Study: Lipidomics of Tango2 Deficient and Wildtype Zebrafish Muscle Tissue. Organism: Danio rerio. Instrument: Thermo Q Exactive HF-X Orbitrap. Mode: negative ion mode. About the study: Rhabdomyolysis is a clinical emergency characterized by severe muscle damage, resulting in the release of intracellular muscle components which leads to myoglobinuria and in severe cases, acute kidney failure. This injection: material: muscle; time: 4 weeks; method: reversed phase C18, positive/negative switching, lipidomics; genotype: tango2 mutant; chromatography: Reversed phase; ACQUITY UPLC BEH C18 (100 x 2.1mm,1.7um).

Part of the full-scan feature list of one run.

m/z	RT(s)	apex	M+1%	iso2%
1033.4681	469	3.5e5	-	-
861.6255	469	2.4e5	-	-
420.9903	469	2.3e5	-	-
365.0034	469	2.2e5	-	-
324.9904	469	1.7e5	-	-
881.5133	471	5.4e5	-	-
261.8925	471	3.8e5	-	-
323.0132	471	2.1e5	-	-
248.9959	471	1.9e5	-	-
770.5005	472	5.1e5	63	-
930.6111	472	4.1e5	-	-
710.4783	472	3.6e5	-	-
850.4669	472	3.1e5	-	-
301.6747	474	5.0e5	-	-
216.9890	474	3.3e5	-	-
509.4582	474	3.2e5	-	-
846.0834	474	3.0e5	-	-
204.9403	474	1.9e5	-	-
863.5160	475	1.2e6	-	-
1625.0672	475	2.9e5	-	-
853.4876	475	2.8e5	-	-
942.5323	475	2.4e5	-	-
363.0067	475	1.8e5	-	-
614.4476	476	8.2e5	41	-
593.5170	476	3.1e5	-	-
385.0098	476	2.2e5	-	-
812.5015	478	1.9e6	54	37
839.5219	478	1.5e6	45	19
890.5196	478	1.1e6	53	-
737.4984	478	7.7e5	-	-
1009.4670	478	6.2e5	57	-
1668.0611	478	3.8e5	-	-
893.5331	478	3.2e5	-	-
737.5834	478	3.1e5	-	-
431.0124	478	2.9e5	-	-
861.6029	478	2.8e5	-	-
218.9233	478	2.5e5	-	-
1600.0633	479	1.5e6	86	56
1674.0833	479	1.2e6	86	53
277.2175	479	3.8e5	-	-
936.5119	479	3.8e5	76	-
725.6429	479	3.5e5	-	-
798.5239	479	3.5e5	-	-
855.5053	480	1.9e6	41	-
886.5182	480	1.0e6	57	39
965.5389	480	6.1e5	-	-
964.5354	480	5.8e5	-	-
1536.0126	480	5.2e5	98	-
440.9967	480	3.1e5	-	-
701.5865	480	3.0e5	-	-
332.1132	480	2.6e5	-	-
247.0000	480	2.6e5	-	-
204.9894	480	2.4e5	-	-
539.0326	480	2.3e5	-	-
913.5374	482	7.6e5	55	-
843.0647	482	6.4e5	-	-
920.1677	482	3.9e5	-	-
367.0350	482	3.7e5	-	-
332.9971	482	3.0e5	-	-
816.5436	482	2.5e5	-	-
800.5469	483	2.5e5	-	-
411.3492	483	2.2e5	-	-
794.0756	483	2.1e5	-	-
834.5316	484	8.8e5	-	-
826.4668	484	7.1e5	53	-
816.4392	484	5.3e5	-	-
565.5210	484	3.0e5	-	-
444.1071	484	2.8e5	-	-
339.0072	484	2.3e5	-	-
826.5625	486	4.2e5	-	-
283.0001	486	2.5e5	-	-
264.9907	486	2.4e5	-	-
501.0162	486	2.3e5	-	-
876.5430	487	1.0e6	57	-
299.9192	487	2.3e5	-	-
298.9940	487	1.9e5	-	-
254.9869	487	1.5e5	-	-
566.4440	489	1.0e6	33	-
727.2864	489	4.0e5	-	-
411.0062	489	3.8e5	-	-
796.0846	489	3.4e5	-	-
368.9977	489	2.2e5	-	-
365.0033	489	2.0e5	-	-
862.6328	490	7.3e5	-	-
784.5171	490	5.6e5	-	-
924.5123	490	5.3e5	-	-
930.5083	490	3.6e5	-	-
387.0251	490	3.6e5	-	-
940.5359	491	1.3e6	63	-
767.4889	491	5.4e5	-	-
1059.4809	491	5.1e5	82	-
397.3327	491	4.0e5	-	-
1586.0263	491	3.6e5	111	62
1563.0279	491	3.5e5	-	-
889.5374	493	1.2e6	58	-
1700.0969	493	1.0e6	112	67
1650.0802	493	5.0e5	99	-
884.5086	493	4.7e5	-	-
488.1868	493	4.5e5	-	-
838.5202	493	3.4e5	-	-
